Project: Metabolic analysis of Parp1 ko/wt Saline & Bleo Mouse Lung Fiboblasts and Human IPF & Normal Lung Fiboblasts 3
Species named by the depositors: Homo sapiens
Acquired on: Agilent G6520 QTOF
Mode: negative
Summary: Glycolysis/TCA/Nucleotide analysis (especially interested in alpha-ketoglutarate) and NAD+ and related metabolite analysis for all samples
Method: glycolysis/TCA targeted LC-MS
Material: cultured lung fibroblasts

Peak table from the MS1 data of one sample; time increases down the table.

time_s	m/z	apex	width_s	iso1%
1335	882.023	7.3e2	59	-
1335	255.820	6.0e2	28	-
1336	193.052	9.3e2	16	-
1336	299.002	7.8e2	20	-
1337	338.995	1.0e3	15	-
1337	156.942	9.4e2	12	-
1337	332.911	7.4e2	21	-
1337	176.983	6.9e2	29	-
1339	263.051	7.5e2	5	-
1340	168.914	7.1e2	11	-
1340	581.953	6.0e2	8	-
1341	261.057	1.4e3	45	-
1341	1010.026	6.1e2	46	-
1342	287.909	6.6e2	45	-
1342	310.899	6.0e2	18	-
1343	134.893	9.9e2	71	-
1343	284.844	5.9e2	52	-
1343	313.906	5.9e2	17	-
1344	191.019	1.5e3	57	-
1344	192.901	9.1e2	71	-
1344	270.880	8.8e2	33	-
1344	305.028	6.2e2	20	-
1345	156.944	9.0e2	20	-
1345	364.886	6.7e2	33	-
1346	234.921	1.4e3	19	-
1346	115.076	1.0e3	7	-
1347	233.923	1.2e3	67	-
1347	176.046	7.8e2	6	-
1348	396.863	6.6e2	14	-
1351	176.979	6.3e2	10	-
1353	234.922	1.1e3	25	-
1353	285.097	9.0e2	13	-
1353	208.069	6.2e2	24	-
1354	176.045	9.6e2	23	-
1356	270.934	1.0e3	32	-
1357	249.038	1.4e3	10	-
1357	246.890	1.3e3	54	-
1358	119.136	9.1e2	27	-
1359	306.075	1.3e3	71	-
1360	332.916	9.0e2	55	-
1360	310.901	8.1e2	20	-
1361	597.893	1.1e3	21	-
1361	959.977	9.9e2	8	-
1361	209.935	9.7e2	10	-
1361	194.938	7.7e2	23	-
1361	1007.988	6.0e2	10	-
1363	312.909	1.4e3	11	-
1363	227.200	6.6e2	11	-
1364	463.989	5.7e2	11	-
1365	1034.983	5.6e2	31	-
1366	479.972	7.9e2	21	-
1366	176.984	7.0e2	14	-
1366	171.102	6.1e2	14	-
1367	156.946	9.5e2	10	-
1368	581.938	1.1e3	11	-
1368	186.972	6.8e2	37	-
1369	208.073	6.6e2	17	-
1370	270.881	7.6e2	17	-
1370	130.088	6.0e2	17	-
1370	426.023	5.6e2	33	-
1372	338.989	9.7e2	7	-
1372	116.965	7.2e2	11	-
1372	978.973	6.8e2	13	-
1372	1008.000	6.8e2	46	-
1373	209.933	1.0e3	29	-
1375	274.053	7.2e2	10	-
1376	143.108	8.2e2	10	-
1376	241.216	6.9e2	33	-
1376	257.816	6.5e2	14	-
1377	306.854	8.6e2	56	-
1379	230.916	7.5e2	19	-
1380	233.925	1.2e3	13	-
1380	234.919	1.1e3	13	-
1380	281.247	7.5e2	73	-
1380	248.041	6.3e2	27	-
1381	857.974	1.2e3	33	-
1381	314.906	8.3e2	44	-
1381	325.015	8.2e2	45	-
1382	233.922	1.2e3	26	-
1382	212.925	6.1e2	12	-
1384	119.135	1.0e3	42	-
1384	134.894	8.0e2	15	-
1384	260.917	5.9e2	45	-
1385	959.982	1.2e3	23	-
1385	256.236	9.2e2	22	-
1385	325.022	6.9e2	10	-
1385	311.909	5.9e2	34	-
1386	156.988	9.6e2	47	-
1386	337.896	6.1e2	29	-
1387	284.265	7.6e2	50	-
1388	338.983	8.1e2	5	-
1388	270.932	7.7e2	5	-
1388	171.136	6.2e2	47	-
1389	257.923	1.1e3	70	-
1390	1005.963	6.9e2	16	-
1390	308.853	6.1e2	5	-
1391	208.069	8.9e2	14	-
1392	176.043	9.9e2	26	-
1392	176.981	9.5e2	15	-
1393	116.967	8.1e2	53	-
